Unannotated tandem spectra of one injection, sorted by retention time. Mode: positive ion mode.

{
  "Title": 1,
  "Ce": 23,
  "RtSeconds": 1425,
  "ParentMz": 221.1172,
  "mzs": [61.963, 78.894, 90.977, 103.987, 122.034, 193.035, 202.078, 221.117],
  "intensities": [47, 46, 278, 53, 46, 47, 339, 1000]
}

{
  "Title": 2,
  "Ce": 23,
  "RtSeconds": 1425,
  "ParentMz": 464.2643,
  "mzs": [72.973, 74.073, 96.087, 202.078, 203.083, 280.995, 373.455],
  "intensities": [171, 163, 191, 1000, 241, 180, 174]
}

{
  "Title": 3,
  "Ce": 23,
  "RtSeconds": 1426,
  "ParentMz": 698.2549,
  "mzs": [94.020, 172.041, 203.085, 221.085, 228.968, 239.096, 295.103, 317.883, 369.122, 383.328, 461.863, 557.672],
  "intensities": [151, 176, 1000, 192, 344, 238, 337, 155, 206, 154, 162, 169]
}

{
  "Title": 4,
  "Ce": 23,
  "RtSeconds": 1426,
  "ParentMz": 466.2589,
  "mzs": [51.074, 57.915, 68.902, 80.994, 131.913, 176.871, 184.830, 206.260, 228.963, 328.201, 363.352, 379.839, 420.790],
  "intensities": [450, 491, 485, 458, 523, 461, 501, 450, 1000, 460, 444, 499, 461]
}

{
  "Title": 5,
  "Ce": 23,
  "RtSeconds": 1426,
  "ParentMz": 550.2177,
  "mzs": [123.125, 228.968, 327.887, 415.268],
  "intensities": [264, 1000, 345, 279]
}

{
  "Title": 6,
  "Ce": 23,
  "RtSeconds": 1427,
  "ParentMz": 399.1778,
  "mzs": [103.088, 111.117, 222.228, 399.178],
  "intensities": [22, 24, 25, 1000]
}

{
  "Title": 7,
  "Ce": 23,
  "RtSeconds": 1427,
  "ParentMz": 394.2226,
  "mzs": [69.021, 91.073, 154.169, 183.831, 241.726],
  "intensities": [917, 960, 793, 955, 1000]
}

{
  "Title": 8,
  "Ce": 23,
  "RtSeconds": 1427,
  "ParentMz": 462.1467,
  "mzs": [50.072, 51.214, 52.130, 52.862, 59.963, 68.736, 91.744, 125.293, 148.831, 150.472, 208.360, 313.648],
  "intensities": [824, 793, 938, 850, 896, 838, 1000, 927, 892, 910, 913, 934]
}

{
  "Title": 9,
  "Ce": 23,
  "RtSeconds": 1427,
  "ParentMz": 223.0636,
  "mzs": [72.089, 74.969, 163.012, 223.063],
  "intensities": [135, 135, 184, 1000]
}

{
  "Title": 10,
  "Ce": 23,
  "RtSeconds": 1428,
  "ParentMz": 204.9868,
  "mzs": [48.051, 88.978, 156.996, 161.166, 204.987],
  "intensities": [121, 156, 135, 112, 1000]
}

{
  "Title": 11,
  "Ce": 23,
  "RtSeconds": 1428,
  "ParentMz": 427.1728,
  "mzs": [56.211, 61.683, 69.373, 96.675, 172.556, 228.971, 345.368, 427.174],
  "intensities": [188, 181, 187, 209, 196, 303, 218, 1000]
}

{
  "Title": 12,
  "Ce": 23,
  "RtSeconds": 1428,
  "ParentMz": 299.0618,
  "mzs": [64.899, 149.069, 170.180, 225.127, 299.061],
  "intensities": [623, 635, 645, 857, 1000]
}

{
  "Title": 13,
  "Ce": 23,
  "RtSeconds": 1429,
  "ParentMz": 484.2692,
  "mzs": [84.067, 167.929, 202.089, 228.968, 378.691, 484.275],
  "intensities": [375, 384, 775, 661, 410, 1000]
}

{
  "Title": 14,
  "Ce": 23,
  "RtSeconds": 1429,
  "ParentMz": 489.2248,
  "mzs": [119.141, 136.033, 228.961, 279.121, 457.936, 489.224],
  "intensities": [51, 65, 63, 61, 51, 1000]
}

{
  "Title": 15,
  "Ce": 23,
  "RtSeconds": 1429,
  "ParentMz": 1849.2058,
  "mzs": [189.717, 207.297, 238.536, 258.239, 318.844, 579.047],
  "intensities": [749, 767, 806, 926, 892, 1000]
}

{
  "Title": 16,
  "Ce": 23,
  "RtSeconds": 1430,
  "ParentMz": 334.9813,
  "mzs": [103.094, 112.140, 163.200, 179.228, 228.966],
  "intensities": [150, 134, 116, 125, 1000]
}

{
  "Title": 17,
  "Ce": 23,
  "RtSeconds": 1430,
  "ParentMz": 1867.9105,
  "mzs": [202.089, 263.840, 276.552, 318.583, 401.589, 1512.136, 1846.162],
  "intensities": [1000, 773, 680, 717, 771, 825, 767]
}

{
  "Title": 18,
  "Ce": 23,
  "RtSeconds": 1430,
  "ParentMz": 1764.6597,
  "mzs": [202.089, 384.845, 392.220, 411.584, 492.978, 695.565, 761.999, 1207.556, 1436.409, 1485.517, 1690.219, 1734.927],
  "intensities": [1000, 522, 544, 462, 475, 595, 495, 577, 527, 533, 583, 660]
}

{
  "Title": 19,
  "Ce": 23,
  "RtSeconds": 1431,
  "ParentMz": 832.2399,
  "mzs": [107.967, 202.089, 221.085, 225.044, 239.095, 281.052, 293.267, 299.062, 355.070, 406.058, 415.035, 429.089, 547.705, 810.702],
  "intensities": [95, 138, 194, 95, 236, 119, 83, 239, 1000, 96, 126, 235, 96, 79]
}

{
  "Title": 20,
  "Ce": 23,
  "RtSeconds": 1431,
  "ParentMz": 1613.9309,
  "mzs": [202.451, 228.966, 279.144, 434.843, 477.358, 520.972, 529.110, 565.411, 620.317, 624.305, 709.524, 1221.795, 1352.203],
  "intensities": [188, 1000, 202, 196, 218, 193, 213, 194, 205, 206, 188, 197, 213]
}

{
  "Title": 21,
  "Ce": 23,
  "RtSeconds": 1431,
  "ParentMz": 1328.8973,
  "mzs": [559.767, 566.598, 842.526, 1005.668],
  "intensities": [1000, 870, 960, 995]
}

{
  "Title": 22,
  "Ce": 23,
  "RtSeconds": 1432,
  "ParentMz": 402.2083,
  "mzs": [202.089, 228.957, 228.970, 248.831],
  "intensities": [778, 497, 1000, 513]
}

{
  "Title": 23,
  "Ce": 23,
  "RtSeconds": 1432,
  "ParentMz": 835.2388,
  "mzs": [106.087, 171.101, 202.089, 356.071, 426.956, 708.084, 757.689, 829.124],
  "intensities": [570, 618, 1000, 734, 622, 590, 658, 637]
}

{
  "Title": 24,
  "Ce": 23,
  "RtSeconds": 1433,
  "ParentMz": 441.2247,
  "mzs": [85.072, 97.060, 152.088, 441.225],
  "intensities": [38, 39, 35, 1000]
}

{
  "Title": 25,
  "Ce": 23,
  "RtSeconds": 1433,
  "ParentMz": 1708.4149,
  "mzs": [202.089, 292.895, 676.629, 1006.664, 1343.570, 1422.776],
  "intensities": [1000, 509, 563, 499, 559, 554]
}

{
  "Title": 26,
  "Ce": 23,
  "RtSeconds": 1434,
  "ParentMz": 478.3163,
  "mzs": [89.065, 95.004, 119.927, 173.826, 202.089, 228.961, 231.871, 414.939],
  "intensities": [525, 500, 547, 546, 1000, 631, 606, 652]
}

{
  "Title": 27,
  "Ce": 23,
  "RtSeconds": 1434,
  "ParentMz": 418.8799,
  "mzs": [54.974, 73.090, 157.195, 202.089, 238.097, 259.980, 307.832, 383.818],
  "intensities": [488, 548, 494, 1000, 605, 512, 532, 533]
}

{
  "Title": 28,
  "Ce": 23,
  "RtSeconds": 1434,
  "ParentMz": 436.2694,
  "mzs": [61.077, 66.080, 93.954, 202.089, 228.969, 302.278, 317.814, 374.333, 396.288, 411.257],
  "intensities": [642, 623, 584, 1000, 816, 502, 561, 627, 617, 579]
}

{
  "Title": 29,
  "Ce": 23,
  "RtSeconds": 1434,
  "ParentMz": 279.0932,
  "mzs": [202.089, 227.955, 274.135, 279.093],
  "intensities": [113, 56, 54, 1000]
}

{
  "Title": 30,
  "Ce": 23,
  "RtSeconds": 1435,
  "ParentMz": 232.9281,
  "mzs": [88.978, 130.151, 179.139, 202.089, 228.965],
  "intensities": [611, 490, 494, 1000, 755]
}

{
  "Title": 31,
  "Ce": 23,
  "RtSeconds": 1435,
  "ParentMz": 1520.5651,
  "mzs": [163.852, 174.405, 191.608, 200.636, 283.019, 357.552, 432.480, 439.987, 1030.094, 1371.472],
  "intensities": [792, 841, 783, 879, 927, 924, 930, 1000, 958, 955]
}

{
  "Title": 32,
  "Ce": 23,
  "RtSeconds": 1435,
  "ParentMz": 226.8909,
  "mzs": [50.553, 58.144, 58.522, 60.381, 61.104, 61.598, 65.411, 67.650, 72.211, 82.059, 90.202, 102.722, 143.819, 182.664, 226.891],
  "intensities": [523, 792, 688, 604, 633, 542, 579, 627, 678, 581, 638, 567, 600, 651, 1000]
}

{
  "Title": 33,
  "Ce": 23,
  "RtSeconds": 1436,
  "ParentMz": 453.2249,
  "mzs": [62.896, 88.978, 202.089, 217.261, 255.043, 256.791, 395.202, 453.225],
  "intensities": [214, 240, 482, 233, 239, 237, 260, 1000]
}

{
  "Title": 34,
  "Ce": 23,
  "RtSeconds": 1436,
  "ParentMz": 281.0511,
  "mzs": [59.956, 81.873, 202.089, 206.780, 228.961, 228.977, 229.039, 281.051],
  "intensities": [164, 160, 333, 166, 1000, 249, 176, 533]
}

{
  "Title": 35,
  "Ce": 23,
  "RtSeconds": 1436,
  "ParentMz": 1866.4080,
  "mzs": [180.131, 202.089, 216.314, 218.184, 271.582, 275.005, 310.944, 995.301],
  "intensities": [461, 1000, 470, 503, 561, 511, 525, 588]
}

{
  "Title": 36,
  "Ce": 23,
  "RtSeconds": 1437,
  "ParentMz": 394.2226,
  "mzs": [55.078, 140.086, 202.089, 228.969, 253.141, 253.803],
  "intensities": [422, 512, 1000, 551, 552, 565]
}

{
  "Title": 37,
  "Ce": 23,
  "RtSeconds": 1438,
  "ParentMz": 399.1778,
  "mzs": [166.951, 232.942, 255.925, 280.984, 366.281, 399.178],
  "intensities": [24, 24, 21, 28, 22, 1000]
}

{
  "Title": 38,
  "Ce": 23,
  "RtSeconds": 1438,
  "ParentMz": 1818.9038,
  "mzs": [161.151, 175.698, 202.089, 228.973, 335.337, 391.180, 393.283, 444.332, 603.919, 850.374, 946.967, 1128.160, 1272.423, 1498.805, 1552.858],
  "intensities": [527, 562, 1000, 559, 508, 649, 562, 496, 561, 565, 643, 564, 662, 571, 594]
}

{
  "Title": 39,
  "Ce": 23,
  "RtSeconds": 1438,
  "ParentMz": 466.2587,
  "mzs": [65.009, 71.085, 167.094, 177.833, 202.089, 308.664, 318.175, 411.679, 447.711],
  "intensities": [538, 538, 559, 559, 1000, 616, 561, 550, 585]
}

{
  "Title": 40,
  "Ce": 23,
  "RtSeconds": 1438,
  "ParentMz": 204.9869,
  "mzs": [88.978, 204.987],
  "intensities": [269, 1000]
}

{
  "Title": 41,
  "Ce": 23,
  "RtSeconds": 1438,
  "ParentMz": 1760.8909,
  "mzs": [165.992, 200.528, 243.602, 375.723, 421.249, 434.315, 472.062, 740.568, 816.281, 1140.621, 1595.487],
  "intensities": [732, 802, 884, 943, 999, 952, 840, 987, 809, 1000, 988]
}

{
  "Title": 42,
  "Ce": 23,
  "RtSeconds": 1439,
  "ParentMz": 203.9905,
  "mzs": [144.909, 186.045, 202.078, 203.990],
  "intensities": [127, 123, 1000, 905]
}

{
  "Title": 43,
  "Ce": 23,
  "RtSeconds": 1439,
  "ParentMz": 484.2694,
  "mzs": [202.078, 205.001, 207.959, 228.959, 228.971, 440.035, 484.276],
  "intensities": [1000, 192, 177, 229, 380, 199, 349]
}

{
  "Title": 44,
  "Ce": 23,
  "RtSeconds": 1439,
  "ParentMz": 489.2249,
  "mzs": [83.906, 106.849, 108.049, 159.854, 189.933, 202.078, 228.970, 276.145, 308.279, 334.950, 382.062, 439.718, 489.225],
  "intensities": [47, 54, 51, 49, 62, 298, 69, 65, 51, 54, 51, 50, 1000]
}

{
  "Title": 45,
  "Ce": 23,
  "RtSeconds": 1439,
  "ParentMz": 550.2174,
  "mzs": [95.114, 126.153, 160.068, 202.078, 382.070],
  "intensities": [155, 159, 173, 1000, 167]
}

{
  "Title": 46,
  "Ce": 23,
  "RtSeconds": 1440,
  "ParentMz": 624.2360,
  "mzs": [127.135, 150.980, 202.078, 217.067, 228.970, 479.716, 481.524, 534.131],
  "intensities": [169, 168, 1000, 181, 202, 182, 188, 161]
}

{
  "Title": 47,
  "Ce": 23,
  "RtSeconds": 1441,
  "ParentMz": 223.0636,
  "mzs": [56.989, 65.092, 69.958, 84.972, 197.124, 202.078, 223.064],
  "intensities": [182, 182, 173, 176, 197, 1000, 679]
}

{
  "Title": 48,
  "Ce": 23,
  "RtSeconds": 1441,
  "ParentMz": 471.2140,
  "mzs": [51.043, 60.046, 202.078, 366.761, 393.278, 471.215],
  "intensities": [183, 183, 1000, 172, 182, 928]
}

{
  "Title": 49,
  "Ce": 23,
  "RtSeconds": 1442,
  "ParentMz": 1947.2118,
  "mzs": [194.269, 217.513, 227.276, 228.965, 685.681, 851.628, 1365.477, 1468.722, 1591.695],
  "intensities": [511, 587, 535, 1000, 511, 588, 525, 633, 608]
}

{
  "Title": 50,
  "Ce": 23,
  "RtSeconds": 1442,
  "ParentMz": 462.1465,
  "mzs": [78.874, 123.965, 138.926, 146.093, 182.800, 202.089, 239.965, 364.965],
  "intensities": [482, 484, 482, 459, 502, 1000, 500, 526]
}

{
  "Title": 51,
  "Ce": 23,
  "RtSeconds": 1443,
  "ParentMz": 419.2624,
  "mzs": [58.891, 76.098, 108.064, 135.875, 228.962, 255.740, 329.332, 401.714],
  "intensities": [647, 708, 694, 659, 1000, 770, 699, 617]
}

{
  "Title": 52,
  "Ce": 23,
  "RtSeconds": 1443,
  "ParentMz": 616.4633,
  "mzs": [69.008, 213.788, 216.919, 253.086, 253.204, 263.804, 276.798, 334.962, 557.496],
  "intensities": [747, 891, 812, 902, 875, 846, 1000, 863, 856]
}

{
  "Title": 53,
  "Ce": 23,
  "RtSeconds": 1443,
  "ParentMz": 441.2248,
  "mzs": [59.900, 258.091, 322.724, 325.728, 441.225],
  "intensities": [40, 43, 51, 45, 1000]
}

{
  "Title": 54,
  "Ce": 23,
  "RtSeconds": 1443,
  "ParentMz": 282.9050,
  "mzs": [184.184, 228.966, 244.269],
  "intensities": [636, 1000, 507]
}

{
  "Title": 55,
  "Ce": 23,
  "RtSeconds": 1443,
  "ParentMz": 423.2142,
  "mzs": [73.878, 96.047, 135.143, 193.151, 220.777, 228.965, 366.702, 423.214],
  "intensities": [78, 58, 64, 56, 58, 82, 59, 1000]
}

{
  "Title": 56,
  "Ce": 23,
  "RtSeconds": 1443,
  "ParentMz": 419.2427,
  "mzs": [65.671, 67.137, 69.300, 84.171, 90.302, 91.354, 112.353, 115.707, 209.666, 220.674, 228.966, 297.358, 392.264],
  "intensities": [160, 154, 142, 163, 162, 165, 170, 136, 157, 166, 1000, 148, 151]
}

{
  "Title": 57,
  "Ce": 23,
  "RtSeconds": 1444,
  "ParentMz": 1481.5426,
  "mzs": [202.089, 332.789, 333.114, 334.817, 391.669, 1029.535, 1048.532, 1100.940],
  "intensities": [1000, 470, 451, 491, 457, 481, 581, 567]
}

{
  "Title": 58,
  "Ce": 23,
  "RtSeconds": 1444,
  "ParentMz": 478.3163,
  "mzs": [53.960, 119.045, 158.960, 228.962, 468.055],
  "intensities": [764, 776, 899, 1000, 812]
}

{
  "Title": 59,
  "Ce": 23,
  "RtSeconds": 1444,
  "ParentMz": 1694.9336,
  "mzs": [202.089, 202.807, 400.759, 401.868, 493.983, 515.083, 550.778, 682.770, 810.011, 1495.597],
  "intensities": [1000, 768, 592, 586, 636, 552, 555, 536, 658, 682]
}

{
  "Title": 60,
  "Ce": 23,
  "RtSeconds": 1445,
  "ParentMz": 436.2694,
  "mzs": [71.972, 90.064, 102.999, 228.966, 233.094, 387.903],
  "intensities": [684, 760, 823, 1000, 743, 686]
}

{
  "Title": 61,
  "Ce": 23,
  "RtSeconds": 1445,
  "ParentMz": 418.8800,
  "mzs": [89.896, 148.161, 203.085, 228.968, 295.265, 379.196],
  "intensities": [193, 176, 1000, 201, 188, 183]
}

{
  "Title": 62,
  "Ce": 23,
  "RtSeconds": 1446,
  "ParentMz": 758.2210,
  "mzs": [80.948, 149.045, 202.089, 221.085, 225.043, 228.969, 239.095, 281.051, 295.104, 299.061, 341.019, 355.070, 359.027, 415.036, 429.088, 475.004, 503.107, 595.778],
  "intensities": [75, 110, 96, 242, 129, 79, 168, 337, 89, 1000, 112, 490, 341, 390, 645, 85, 634, 59]
}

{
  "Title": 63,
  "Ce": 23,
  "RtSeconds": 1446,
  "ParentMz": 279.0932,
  "mzs": [97.883, 120.860, 121.016, 122.027, 125.862, 228.956, 228.972, 236.064, 279.093],
  "intensities": [52, 53, 54, 56, 52, 114, 262, 49, 1000]
}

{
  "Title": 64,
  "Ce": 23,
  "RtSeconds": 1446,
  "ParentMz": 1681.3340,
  "mzs": [166.474, 181.921, 183.365, 268.500, 344.248, 378.622, 393.686, 774.342, 1170.494],
  "intensities": [794, 870, 831, 901, 858, 945, 841, 943, 1000]
}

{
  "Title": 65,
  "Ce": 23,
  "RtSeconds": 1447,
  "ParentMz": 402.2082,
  "mzs": [90.912, 141.068, 147.001, 228.960, 228.972],
  "intensities": [694, 660, 732, 801, 1000]
}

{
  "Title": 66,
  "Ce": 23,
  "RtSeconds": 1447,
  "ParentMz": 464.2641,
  "mzs": [165.197, 228.956, 228.972, 233.811],
  "intensities": [489, 572, 1000, 332]
}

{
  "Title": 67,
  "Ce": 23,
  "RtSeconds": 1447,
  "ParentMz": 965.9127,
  "mzs": [110.523, 113.454, 132.696, 157.759, 159.071, 635.008],
  "intensities": [898, 867, 866, 832, 843, 1000]
}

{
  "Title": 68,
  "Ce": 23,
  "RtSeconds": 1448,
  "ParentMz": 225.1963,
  "mzs": [72.914, 89.020, 225.196],
  "intensities": [119, 130, 1000]
}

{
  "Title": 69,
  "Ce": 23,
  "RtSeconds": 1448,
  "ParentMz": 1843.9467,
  "mzs": [151.043, 190.198, 201.482, 202.089, 219.774, 228.966, 274.643, 533.524, 1009.493, 1755.908],
  "intensities": [152, 154, 151, 289, 156, 1000, 162, 161, 184, 173]
}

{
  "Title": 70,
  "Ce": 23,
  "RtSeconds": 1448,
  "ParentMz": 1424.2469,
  "mzs": [171.931, 316.952, 471.434, 559.732, 581.513, 618.283, 703.315, 938.902, 1270.800],
  "intensities": [840, 982, 893, 915, 910, 878, 1000, 915, 936]
}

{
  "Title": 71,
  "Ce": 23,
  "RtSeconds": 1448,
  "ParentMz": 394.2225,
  "mzs": [52.037, 60.019, 81.992, 181.863, 342.324],
  "intensities": [916, 931, 976, 1000, 865]
}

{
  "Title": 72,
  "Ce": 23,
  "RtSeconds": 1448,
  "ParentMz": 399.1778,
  "mzs": [136.884, 201.863, 202.066, 221.751, 228.961, 228.973, 399.178],
  "intensities": [20, 24, 47, 21, 31, 30, 1000]
}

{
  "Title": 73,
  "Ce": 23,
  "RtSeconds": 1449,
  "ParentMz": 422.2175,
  "mzs": [51.640, 54.765, 70.861, 76.360, 90.605, 95.517, 98.774, 114.552, 121.341, 125.200, 166.417, 253.884, 284.547, 286.569],
  "intensities": [855, 855, 978, 994, 844, 881, 916, 936, 875, 962, 939, 934, 1000, 905]
}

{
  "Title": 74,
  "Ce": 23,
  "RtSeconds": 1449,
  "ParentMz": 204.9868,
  "mzs": [58.076, 87.050, 88.978, 136.010, 161.955, 204.987],
  "intensities": [76, 83, 127, 88, 79, 1000]
}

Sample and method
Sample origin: Homo sapiens
Acquired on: Thermo Orbitrap Exploris 240
Study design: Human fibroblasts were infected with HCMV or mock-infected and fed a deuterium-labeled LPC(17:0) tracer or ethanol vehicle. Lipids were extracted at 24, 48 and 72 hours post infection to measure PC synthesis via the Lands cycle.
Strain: HFF-hTERT fibroblasts
Time: 24 hours post infection
Material: cultured fibroblast cells
Treatment: mock infection
This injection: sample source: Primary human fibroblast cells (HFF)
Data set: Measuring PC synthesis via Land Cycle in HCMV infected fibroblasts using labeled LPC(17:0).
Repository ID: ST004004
